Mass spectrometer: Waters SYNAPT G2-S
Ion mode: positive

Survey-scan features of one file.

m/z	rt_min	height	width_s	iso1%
300.290	7.71	4.5e2	7	-
242.285	7.73	5.8e2	5	-
972.480	7.73	4.2e2	22	-
823.315	7.77	3.6e3	3	49
839.289	7.77	3.1e3	6	54
818.359	7.77	2.3e3	3	50
355.263	7.80	7.6e2	12	-
975.499	7.80	5.4e2	27	-
337.274	7.83	2.0e3	5	-
397.163	7.83	5.0e2	8	-
357.171	7.83	4.7e2	7	-
373.273	7.83	4.2e2	15	-
329.208	7.83	3.7e2	8	-
974.495	7.88	1.0e3	23	-
527.295	7.88	9.3e2	8	-
568.340	7.90	4.1e3	5	-
480.344	7.90	8.5e2	4	-
263.238	7.90	4.8e2	5	-
337.274	7.91	2.1e3	3	-
376.358	7.91	3.8e2	10	-
503.332	7.93	1.1e3	4	-
314.285	7.93	1.0e3	4	19
545.343	7.93	6.6e2	5	-
388.342	7.93	4.2e2	5	-
516.243	7.93	4.1e2	4	-
289.154	7.95	2.2e3	3	-
104.108	7.95	1.2e3	3	-
347.127	7.95	5.9e2	5	-
374.342	7.97	4.4e2	9	-
413.135	8.00	4.9e2	12	41
413.268	8.02	1.9e3	8	-
212.237	8.02	1.7e3	4	-
119.086	8.02	7.8e2	4	-
296.295	8.05	2.4e3	4	-
399.358	8.05	1.5e3	5	-
468.345	8.05	1.0e3	7	-
479.265	8.05	4.1e2	9	-
282.279	8.07	5.3e2	9	-
314.343	8.10	1.7e3	4	-
163.076	8.10	7.5e2	6	-
351.191	8.10	3.9e2	8	-
381.110	8.11	2.6e3	6	19
335.219	8.11	1.2e3	9	18
351.195	8.11	5.9e2	12	-
105.034	8.11	5.4e2	6	-
556.276	8.11	4.3e2	8	-
327.193	8.11	4.1e2	5	-
609.382	8.13	5.7e2	3	-
283.264	8.15	4.5e3	4	17
313.235	8.15	8.3e2	4	-
864.586	8.15	4.5e2	6	-
688.484	8.17	5.6e3	8	37
454.293	8.17	5.4e3	6	-
299.162	8.17	4.0e3	6	-
286.310	8.17	2.6e3	5	24
776.536	8.17	2.1e3	7	35
429.282	8.17	1.8e3	4	-
313.274	8.17	1.0e3	4	-
820.564	8.17	1.0e3	6	35
476.274	8.17	7.4e2	3	-
671.456	8.17	4.1e2	9	65
753.436	8.17	3.8e2	7	-
813.447	8.17	3.5e2	11	-
644.458	8.18	8.6e3	9	39
395.206	8.18	7.5e3	4	21
478.329	8.18	7.0e3	3	-
473.309	8.18	5.3e3	4	29
184.074	8.18	3.9e3	3	-
732.511	8.18	3.6e3	7	48
451.326	8.18	1.9e3	4	32
489.284	8.18	1.8e3	4	40
149.024	8.18	1.7e3	3	-
225.112	8.18	1.5e3	4	-
665.386	8.18	1.3e3	7	32
649.415	8.18	1.0e3	8	39
485.258	8.18	1.0e3	3	-
467.229	8.18	1.0e3	5	-
709.413	8.18	8.9e2	6	34
445.258	8.18	6.5e2	7	-
648.436	8.18	6.2e2	5	-
270.316	8.18	3.8e2	5	-
521.326	8.18	3.8e2	5	-
600.432	8.20	8.7e3	9	32
227.201	8.20	7.1e3	8	15
627.432	8.20	9.5e2	8	28
606.389	8.20	5.9e2	9	-
978.392	8.20	4.9e2	5	56
693.435	8.20	4.5e2	9	-
517.335	8.22	7.7e3	4	26
556.406	8.22	6.4e3	9	30
495.353	8.22	4.6e3	5	-
561.361	8.22	4.1e3	4	35
539.379	8.22	3.3e3	6	41
577.334	8.22	3.2e3	5	23
533.308	8.22	2.7e3	5	26
583.405	8.22	2.6e3	6	34
512.379	8.22	2.4e3	9	22
621.361	8.22	2.1e3	7	20
605.386	8.22	1.7e3	6	25
277.215	8.22	1.2e3	5	-
400.342	8.22	1.0e3	9	-
584.405	8.22	5.6e2	8	-
372.348	8.23	3.4e3	4	-
622.361	8.23	4.7e2	13	49
255.232	8.25	4.3e2	12	-
301.141	8.27	6.1e3	4	-
304.300	8.27	9.4e2	5	-
457.364	8.27	4.0e2	3	-
480.309	8.29	2.2e3	3	-
428.375	8.29	7.2e2	7	-
462.296	8.29	6.3e2	3	-
732.503	8.29	5.3e2	8	-
429.379	8.29	3.8e2	6	-
544.337	8.30	1.7e3	6	-
320.255	8.30	1.1e3	3	-
339.289	8.30	3.6e2	4	-
504.342	8.34	2.9e3	5	-
416.374	8.34	1.0e3	6	-
445.266	8.34	8.6e2	6	-
104.107	8.34	7.0e2	5	-
279.232	8.34	6.1e2	9	-
776.540	8.34	4.1e2	6	-
378.261	8.37	7.2e2	4	-
485.395	8.37	4.0e2	9	-
358.368	8.38	2.0e3	6	-
812.443	8.38	8.4e2	30	-
349.235	8.38	3.6e2	7	-
240.269	8.40	6.5e2	6	-
565.387	8.40	4.0e2	9	-
614.448	8.42	2.0e3	5	27
369.383	8.42	7.0e2	4	-
582.376	8.43	3.4e3	3	-
526.394	8.43	1.8e3	3	-
550.346	8.43	3.4e2	11	-
227.201	8.45	6.5e3	4	14
508.377	8.45	4.4e3	3	27
438.344	8.45	1.2e3	4	-
399.273	8.45	8.2e2	3	-
766.524	8.45	3.7e2	5	-
597.084	8.47	4.4e3	3	30
613.057	8.47	2.8e3	3	-
283.225	8.47	1.9e3	4	-
510.356	8.47	1.9e3	3	-
228.232	8.47	1.2e3	5	-
468.389	8.47	3.5e2	11	-
678.478	8.49	1.2e3	4	30
592.124	8.49	7.5e2	4	-
810.427	8.49	3.5e2	11	-
268.300	8.50	4.6e3	3	-
634.452	8.50	1.6e3	4	-
329.188	8.50	5.1e2	5	-
291.231	8.50	4.7e2	7	-
416.372	8.50	4.2e2	4	-
686.468	8.50	4.1e2	5	-
546.401	8.52	2.4e3	4	28
590.426	8.52	2.2e3	4	32
313.214	8.52	1.4e3	5	26
642.440	8.52	3.4e2	6	-
311.295	8.54	3.0e3	4	-
331.224	8.54	2.6e3	5	14
502.374	8.54	2.3e3	4	31
375.249	8.54	1.3e3	4	-
458.347	8.54	1.2e3	4	24
441.321	8.54	1.2e3	4	-
397.296	8.54	9.0e2	6	28
347.197	8.54	6.9e2	3	-
391.224	8.54	6.3e2	4	-
271.154	8.54	5.5e2	4	-
485.345	8.54	4.0e2	5	-
227.127	8.55	4.5e2	4	-
588.366	8.55	3.5e2	5	-
566.381	8.57	5.7e3	5	30
792.585	8.57	4.0e2	7	-
350.267	8.59	1.5e3	8	-
428.374	8.59	9.1e2	4	-
369.349	8.59	7.1e2	7	-
312.363	8.61	5.7e3	5	-
400.378	8.61	2.2e3	4	-
379.224	8.61	8.4e2	6	-
324.325	8.61	8.2e2	4	-
526.393	8.61	4.7e2	8	-
363.251	8.63	1.6e3	6	-
282.280	8.63	1.1e3	8	-
485.356	8.63	6.6e2	6	-
184.074	8.63	3.9e2	8	-
489.292	8.63	3.5e2	5	-
592.399	8.65	8.5e2	4	-
315.231	8.65	3.9e2	5	-
305.248	8.65	3.6e2	12	-
305.245	8.67	4.8e2	16	-
297.240	8.69	3.0e3	5	20
776.574	8.69	9.3e2	8	-
688.520	8.70	1.7e3	3	-
732.548	8.70	8.7e2	4	-
383.364	8.70	8.4e2	4	-
570.467	8.70	6.9e2	6	-
527.435	8.70	6.0e2	6	28
644.493	8.72	3.2e3	3	29
600.467	8.74	5.1e3	4	31
662.443	8.74	3.9e2	5	-
556.441	8.75	7.2e3	4	-
672.526	8.75	1.2e3	5	36
606.413	8.75	9.7e2	4	-
547.356	8.75	9.5e2	3	-
737.263	8.75	9.2e2	8	31
505.182	8.75	6.8e2	15	-
297.240	8.77	7.2e3	4	19
407.337	8.77	6.8e3	3	-
424.364	8.77	3.6e3	5	20
451.362	8.77	3.3e3	5	-
133.086	8.77	1.1e3	5	-
445.293	8.77	7.8e2	4	-
177.111	8.77	5.2e2	8	-
239.150	8.77	4.3e2	14	-
363.311	8.79	8.9e3	3	19
341.267	8.79	3.6e3	3	-
319.284	8.79	2.1e3	5	-
151.097	8.79	1.5e3	4	-
377.327	8.79	1.3e3	11	-
195.123	8.79	1.2e3	4	-
429.263	8.79	8.1e2	4	-
574.393	8.79	5.0e2	4	-
445.235	8.79	4.5e2	6	-
614.493	8.82	4.1e2	7	-
388.394	8.84	5.6e3	4	31
486.344	8.84	5.2e2	6	-
241.069	8.84	4.6e2	5	-
550.339	8.84	3.9e2	7	-
367.245	8.86	7.7e2	6	-
442.318	8.86	5.4e2	5	-
790.595	8.86	4.9e2	15	-
798.557	8.87	6.5e2	5	-
377.265	8.90	1.4e3	8	-
413.266	8.90	9.8e2	6	-
429.262	8.90	9.3e2	8	-
445.235	8.90	5.8e2	7	-
240.233	8.90	4.2e2	11	-
368.256	8.90	3.5e2	5	-
429.241	8.90	3.5e2	11	-
754.531	8.92	6.2e2	6	-
171.151	8.92	4.1e2	10	-
710.507	8.92	4.1e2	7	-
812.572	8.92	3.4e2	6	-
161.060	8.94	2.0e3	3	-
397.378	8.94	1.3e3	5	-
133.065	8.94	8.1e2	4	-
327.231	8.94	6.2e2	6	-
768.545	8.94	5.3e2	7	49
638.386	8.94	4.9e2	9	48
731.569	8.94	4.5e2	6	-
823.313	8.94	4.2e2	12	-
307.264	8.94	3.8e2	19	-
510.393	8.95	1.7e3	4	-
340.394	8.95	1.3e3	4	-
790.585	8.95	9.3e2	7	-
377.170	8.95	8.9e2	4	-
724.522	8.95	6.3e2	8	-
636.464	8.95	5.3e2	9	48
311.256	8.97	5.8e3	6	18
746.561	8.97	1.3e3	7	-
909.705	8.97	5.0e2	10	-
512.378	8.97	3.5e2	22	-
702.537	8.99	1.5e3	5	50
680.495	8.99	8.6e2	10	-
953.738	8.99	5.3e2	5	-
255.232	8.99	4.0e2	4	-
172.095	8.99	3.5e2	7	-
614.485	9.01	2.5e3	4	43
658.509	9.01	1.8e3	4	48
427.245	9.01	1.3e3	4	-
443.219	9.01	7.2e2	7	-
578.437	9.01	3.5e2	7	-
570.457	9.02	4.0e3	4	33
256.264	9.02	2.9e3	6	-
732.503	9.02	5.6e2	11	-
566.391	9.02	3.5e2	35	-
550.414	9.02	3.4e2	30	-
482.404	9.04	5.5e3	3	34
526.431	9.04	5.3e3	4	31
465.378	9.04	1.7e3	3	29
438.382	9.04	1.1e3	5	-
343.075	9.04	8.2e2	7	-
327.100	9.04	7.4e2	8	-
575.100	9.04	3.6e2	17	-
377.326	9.06	8.4e3	5	18
421.353	9.06	6.1e3	4	21
311.255	9.06	3.3e3	4	-
333.300	9.06	2.6e3	4	-
355.283	9.06	2.0e3	7	16
171.138	9.06	1.4e3	8	-
371.256	9.06	1.3e3	7	-
151.097	9.06	1.2e3	4	-
195.123	9.06	1.1e3	4	-
439.384	9.06	1.0e3	6	-
133.086	9.06	7.6e2	9	-
415.282	9.06	7.1e2	4	-
411.395	9.06	5.8e2	7	-
311.126	9.06	5.6e2	12	-
636.472	9.06	4.0e2	19	-
489.284	9.06	3.6e2	17	-
270.279	9.07	5.4e3	5	-
598.628	9.07	2.7e3	12	53
600.435	9.07	9.4e2	16	-
437.286	9.07	7.1e2	5	-
726.261	9.07	3.5e2	6	-
413.266	9.09	8.1e2	30	-
480.329	9.09	7.6e2	7	-
361.366	9.09	5.5e2	25	-
792.589	9.11	2.6e3	7	38
395.207	9.11	1.2e3	6	-
282.280	9.11	1.1e3	6	-
544.457	9.11	9.7e2	5	-
788.604	9.11	8.2e2	6	72
838.662	9.11	8.1e2	13	42
327.253	9.11	7.3e2	6	-
535.254	9.11	6.4e2	10	-
594.412	9.11	5.8e2	4	-
818.358	9.11	5.3e2	5	-
484.252	9.11	4.7e2	6	-
354.285	9.11	4.4e2	26	-
818.609	9.11	4.0e2	7	71
279.093	9.13	1.7e3	251	-
325.213	9.13	7.4e2	6	-
516.425	9.13	5.8e2	6	-
236.168	9.13	5.7e2	11	-
539.376	9.13	4.7e2	41	-
583.406	9.13	4.6e2	9	-
451.301	9.13	4.5e2	10	-
814.567	9.13	4.4e2	10	-
824.768	9.13	4.2e2	6	-
251.048	9.13	4.1e2	8	-
882.690	9.13	4.1e2	15	-
399.251	9.13	4.0e2	12	-
187.145	9.13	3.9e2	42	-
383.314	9.13	3.9e2	6	-
228.204	9.13	3.8e2	20	-
335.125	9.14	5.4e2	12	-
284.333	9.14	5.3e2	10	-
575.245	9.14	3.6e2	18	-
163.099	9.14	3.5e2	12	-
864.680	9.17	1.3e3	8	-
357.206	9.17	9.9e2	7	-
908.702	9.17	9.7e2	25	53
489.209	9.17	7.6e2	29	-
445.264	9.17	6.0e2	29	-
457.294	9.17	5.8e2	12	-
149.024	9.17	5.4e2	9	-
952.726	9.17	4.7e2	46	-
469.330	9.17	4.0e2	7	-
745.539	9.17	3.9e2	14	-
801.693	9.17	3.9e2	11	-
422.348	9.17	3.7e2	9	-
435.198	9.17	3.4e2	13	-
561.363	9.17	3.4e2	25	-
549.412	9.19	9.9e2	43	-
439.195	9.19	4.1e2	16	-
354.282	9.19	3.8e2	13	-
379.192	9.19	3.5e2	38	-
355.072	9.21	4.2e2	7	-
823.315	9.21	4.1e2	15	-
591.217	9.21	4.1e2	8	-
876.620	9.21	4.0e2	8	-
760.576	9.22	1.4e3	6	40
865.675	9.22	7.7e2	6	-
732.511	9.22	7.4e2	9	-
441.320	9.22	6.0e2	7	-
832.598	9.22	5.5e2	9	-
794.628	9.22	5.0e2	11	-
550.346	9.22	4.7e2	18	-
395.277	9.22	4.5e2	4	-
283.263	9.24	2.1e3	11	-
716.551	9.24	2.1e3	4	49
381.277	9.24	1.8e3	5	22
744.547	9.24	1.3e3	7	46
788.572	9.24	9.9e2	7	62
846.650	9.24	8.8e2	5	52
815.579	9.24	6.3e2	6	-
397.251	9.24	6.2e2	3	-
495.352	9.24	6.1e2	18	-
946.669	9.24	6.0e2	5	-
672.524	9.26	3.2e3	6	29
656.495	9.26	2.1e3	8	34
700.520	9.26	1.7e3	8	54
864.674	9.26	1.5e3	22	51
529.370	9.26	1.2e3	5	-
902.638	9.26	9.6e2	7	45
573.402	9.26	6.3e2	7	-
599.416	9.26	6.0e2	5	-
657.493	9.26	5.0e2	10	-
355.153	9.26	4.7e2	8	-
835.515	9.26	4.1e2	8	47
489.285	9.26	4.0e2	8	-
387.099	9.26	3.7e2	6	-
814.588	9.27	3.7e3	6	45
858.614	9.27	2.0e3	6	42
612.469	9.27	1.5e3	5	28
820.651	9.27	1.2e3	26	40
371.126	9.27	8.7e2	5	-
568.441	9.27	8.0e2	7	57
551.414	9.27	5.9e2	8	-
